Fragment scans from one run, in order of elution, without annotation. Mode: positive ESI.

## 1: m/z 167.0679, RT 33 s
120.0804 100
167.0695 12
121.0807 8
103.0583 7
131.0475 5

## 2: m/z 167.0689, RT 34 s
120.0802 100
167.0701 55
121.0854 11
102.9694 10
84.9599 10
131.0516 9
123.0861 8
149.0822 8
107.0522 7
85.0638 7
116.9897 5
125.0570 5
81.0294 5
124.0484 5
80.0552 5
144.0070 5
111.0870 4
120.0514 4
122.0884 4

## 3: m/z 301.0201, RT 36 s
221.0595 100
186.0900 41
185.0809 27
301.0173 19
223.0567 18
204.0336 14
222.0588 14
130.0663 6
219.0412 6
247.0948 5
203.0551 5

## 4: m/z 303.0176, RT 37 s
221.0580 100
186.0909 46
223.0570 45
222.0634 19
185.0821 18
301.0145 13
224.0570 10
108.0622 9
204.0332 7
219.0441 7
186.0646 6
165.0222 6
187.0928 6
191.0472 5
184.0761 5
119.0461 4
230.1203 4
184.0356 4
232.1396 4

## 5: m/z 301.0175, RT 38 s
221.0582 100
186.0881 28
222.0616 14
185.0855 12
301.0145 12
223.0571 9
255.0528 4
299.1445 4
204.0298 4

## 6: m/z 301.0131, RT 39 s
221.0588 100
186.0890 41
223.0555 27
185.0828 21
108.0678 9
222.0636 8
283.1744 6
108.0417 4
189.0959 4
215.9948 4
221.1208 4

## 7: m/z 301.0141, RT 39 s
221.0587 100
186.0898 29
301.0162 25
185.0834 23
223.0561 15
222.0576 14
204.0347 9
219.0455 7
146.0714 5

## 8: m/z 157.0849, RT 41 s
157.0827 100
125.0042 7
141.0906 7
139.0765 7
116.9710 6
139.0426 5
146.9966 5
97.9820 4
97.0295 4
110.0631 3

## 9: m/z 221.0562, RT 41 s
221.0592 100
185.0823 21
186.0934 19
139.0750 13
81.0702 8
185.1188 7
203.1149 7
153.0319 7
204.1082 7
183.0641 6
185.0479 6
149.0596 5
167.0317 5
109.0632 5
152.0716 5
176.0603 5
189.0082 5
204.0323 5
187.0914 4

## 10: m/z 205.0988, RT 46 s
188.0700 100
146.0605 21
170.0594 18
144.0791 12
114.0538 10
148.0572 8
118.0642 8
203.0621 7
86.0552 7
162.0785 7
139.0434 6
147.0808 6
164.0497 6
186.0747 5
147.0586 5
188.0366 5
140.0771 5
194.0521 5
142.0683 5
137.0152 4

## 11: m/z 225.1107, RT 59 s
225.1110 100
194.0552 12
203.0638 11
207.1145 9
133.0859 8
113.0889 8
131.9775 8
151.1237 7
178.0569 7
207.1412 7
103.0751 7
220.2287 7
155.9740 6
221.0706 6
206.0800 5
223.0879 5
202.0701 5

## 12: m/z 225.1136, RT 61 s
225.1101 100
209.1365 14
133.0866 9
98.9746 8
183.0584 8
194.0521 7
199.0815 7
81.0664 7
151.0785 6
200.9708 6
167.0626 6
190.9655 6
169.9979 6
207.1440 5
200.8558 5
153.0896 4

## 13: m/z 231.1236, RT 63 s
155.0446 100
97.9957 77
152.0248 77
199.1217 77
139.0739 74
97.0160 72
195.9767 69
199.0328 69
214.1475 67
108.0546 64
141.0890 64
187.0386 59
124.0809 54
149.0512 54
177.0898 54
177.0084 51
179.0003 51
180.9980 49
221.0772 46
229.0383 41

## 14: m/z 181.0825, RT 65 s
181.0848 100
123.0424 16
164.0717 9
170.0670 9
136.0771 8
86.9390 7
166.0626 6
155.0411 6
165.0864 6
137.0578 5
142.0293 5

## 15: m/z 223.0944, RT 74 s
223.0956 100
197.0046 7
217.0462 7
182.9825 6
192.0343 5
207.0980 5
163.0310 4
195.9707 4
213.0744 4
99.0441 4
133.0848 4
179.1058 4
181.0287 4
105.0710 4
216.9671 4

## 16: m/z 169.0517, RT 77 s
169.0497 100
128.9844 17
109.0662 15
126.0281 15
110.9792 14
158.0601 10
126.9702 10
140.9479 10
141.0555 10
157.0272 10
161.0588 10
128.9486 9
127.0794 9
142.0962 9
144.0662 9
144.9633 9
146.0278 9
79.0526 8
125.0940 8
84.9583 8
95.0863 8
160.0583 8
107.0871 7
122.1046 7
98.9741 7
109.0302 7
123.0774 7
135.1151 7
151.0256 7
100.9909 5
147.9887 5

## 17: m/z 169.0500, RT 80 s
169.0463 100
141.0514 19
111.0433 13
137.0452 10
80.0527 8
126.0268 7
149.0243 7
84.9608 6
97.9898 6
109.0259 6
145.0208 6
107.0835 5
113.0588 5
126.1031 5
132.0149 5
99.0381 4
134.0235 4
142.0597 4
146.9946 4
141.0971 3
151.0468 3
81.0335 3
133.0675 3

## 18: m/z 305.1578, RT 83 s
305.1592 100
235.1078 10
137.0177 9
161.0760 8
269.0414 8
212.1785 7
167.0665 7
177.9715 7
166.8694 6
207.0692 6
258.0598 6
269.0924 6
151.1121 6
241.0031 6
268.1523 6
84.0891 5
137.0616 5
219.0179 5
261.1466 5
247.0760 5

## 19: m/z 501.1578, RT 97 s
501.1513 100
137.0587 13
293.1472 10
171.1408 9
323.1094 9
498.2664 8
83.0098 7
182.9963 7
286.0156 7
435.0152 7
153.1192 6
316.1401 6
286.0658 6
332.9887 6
165.0696 6
319.0592 6
326.0994 6
437.0703 6
421.8030 5
499.1549 5
193.0399 5

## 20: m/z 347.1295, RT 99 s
185.0789 100
153.0550 48
186.0837 18
125.0605 15
165.0562 11
154.0621 9
317.1235 8
160.9290 8
255.0502 8
310.1313 7
223.0985 6
287.9633 6
177.0898 6
184.0712 6
199.0846 6
208.0770 6
228.9922 6
327.1912 6
339.1186 6
187.0928 5
247.0869 5
268.0162 5
151.0370 5
85.0272 5
274.0343 5
194.0574 5
345.3013 5
310.8241 4
186.1346 4
302.9988 4

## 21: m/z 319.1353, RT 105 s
319.1383 100
281.0979 13
303.1429 12
183.1044 11
303.1737 10
201.0464 10
222.0931 10
259.0339 10
194.0613 10
251.0679 9
203.0632 8
294.0511 8
197.0817 8
268.0695 8
183.0151 7
228.0851 7
263.0838 7
264.0969 7
317.2123 7
150.0325 7
274.1844 7
181.0643 6
186.0532 6
191.0347 6
191.0706 6
195.1138 6
204.0426 6
261.1221 6
208.0718 6
221.0866 6
263.0453 6
192.0828 5
235.0949 5

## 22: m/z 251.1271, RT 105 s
251.1265 100
133.0871 14
187.0611 10
127.1085 10
158.9926 9
225.0272 8
163.0714 7
177.1220 7
161.1336 7
103.0748 6
213.0764 6
127.0277 6
157.0358 6
162.0931 6
191.0880 6
82.0728 6
151.0383 5
224.0905 5
170.9929 5
195.1235 5
199.9932 5
185.1139 4
228.9964 4
230.0364 4

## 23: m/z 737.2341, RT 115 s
498.1477 100
498.6551 60
185.0809 30
535.1270 18
211.0536 17
499.1523 16
501.1597 12
219.0121 11
268.0747 11
351.1101 11
259.0261 10
502.1750 10
517.1146 9
200.0354 8
357.0721 8
153.0501 8
393.0689 8
425.4918 8
227.0860 8
170.0581 7
504.1632 7
277.0523 7
331.1011 7
472.7380 7
186.0833 7
499.6520 7
203.0260 7
334.1465 7
484.1519 7
498.7753 7
325.0587 7
429.6693 7
183.0571 6
335.0580 6
339.0724 6
489.1125 6

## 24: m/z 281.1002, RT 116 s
268.0718 100
259.0647 40
185.0790 26
277.0740 17
211.0547 15
223.0540 12
232.0558 11
263.0930 10
153.0542 8
269.0698 6
97.0248 6
221.0872 6
168.0421 6
195.0707 5
253.0689 5
139.0259 5
177.0089 5
154.0605 5
209.0738 5
229.0000 4
223.0964 4
261.0227 4
170.9968 4
222.0846 4

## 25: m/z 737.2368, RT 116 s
498.1505 100
185.0792 45
501.1641 31
517.1161 21
351.0734 19
268.0732 18
301.0606 16
427.0946 16
499.1490 16
500.1572 14
259.1029 13
432.1246 11
185.1071 11
259.0653 11
397.1714 10
179.1087 10
209.0839 10
435.7318 10
258.0081 10
393.6854 9
155.0674 9
245.0399 9
403.0992 9
490.1493 9
494.6665 9
110.0667 8
154.0667 8
351.1218 8
506.1214 8
171.9975 8
285.1246 8
496.0367 8
535.1348 8
265.0338 8
446.6522 8
207.0173 7

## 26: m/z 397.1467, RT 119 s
397.1501 100
333.1349 11
153.0598 11
143.0015 10
335.1567 9
225.0531 9
361.2737 9
166.0630 8
234.0835 8
235.1024 8
358.4276 8
165.0584 8
320.0656 8
345.1556 8
323.0951 8
260.0270 7
225.1038 7
231.0891 7
239.0887 7
355.0861 7
239.0053 7
315.0873 7
211.0662 6
359.1042 6
185.0397 6
310.1024 6
313.1018 6
350.1643 5
379.0579 5

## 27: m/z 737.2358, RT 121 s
498.1481 100
498.6503 76
517.1224 29
499.1490 24
185.0827 21
501.1558 13
499.6504 9
536.1277 8
277.0751 7
403.0887 7
331.0612 7
259.0568 7
406.1298 7
518.1386 7
535.1372 7
351.0995 7
500.1297 7
97.0251 6
496.1469 5
211.0555 5
502.1667 4
227.0879 4
258.0034 4
273.1033 4
259.2906 4
279.9999 4
387.1127 4
449.6672 4
209.0776 4
274.0659 4
361.1044 4
503.1674 4

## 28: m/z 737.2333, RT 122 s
498.1513 100
498.6503 25
501.1567 25
185.0811 22
268.0702 18
153.0587 10
423.1418 10
734.1786 10
309.0628 9
259.0758 8
499.1547 8
257.0816 8
261.1395 8
726.9407 7
499.1228 7
428.1120 7
441.1672 7
185.0591 7
275.0192 7
555.0740 7
708.4168 7
376.1502 6
428.4897 6
281.1129 6
315.0499 6
453.3950 6
530.2633 6
555.1144 6
645.1164 6
237.0265 6
346.1573 6
502.0636 6
613.0576 6
726.8848 6
115.0537 5
125.0704 5

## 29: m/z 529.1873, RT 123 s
529.1883 100
211.0798 17
397.1411 12
527.1331 11
241.1320 10
275.1020 10
218.1199 8
181.0439 7
253.0803 7
274.1169 7
185.0414 7
274.0859 7
420.1256 7
425.1026 7
434.1180 7
137.1070 6
259.0477 6
410.0901 6
475.2223 6
206.0517 6
212.0756 6
311.1201 6
348.1597 6
426.1436 6
441.1577 6
261.1115 6
347.1443 6
356.9192 6
155.0808 5
227.0782 5
316.1344 5
322.1362 5
128.0697 5
234.0727 5
301.1105 5
379.1244 5

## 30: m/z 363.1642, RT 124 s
363.1624 100
305.1536 16
306.1561 12
279.1377 8
347.1617 8
309.0439 6
301.1830 6
194.1086 5
246.0875 5
177.1098 4
148.0469 4
99.0438 4
158.9957 4
181.0388 4
258.1499 4
348.1793 4
211.1300 4
186.0903 3
193.0859 3
227.0536 3
221.0148 3
129.9586 3
255.2330 3
251.0721 3
252.1117 3
307.0535 3
347.0693 3
360.0921 3
249.0949 3
259.0663 3
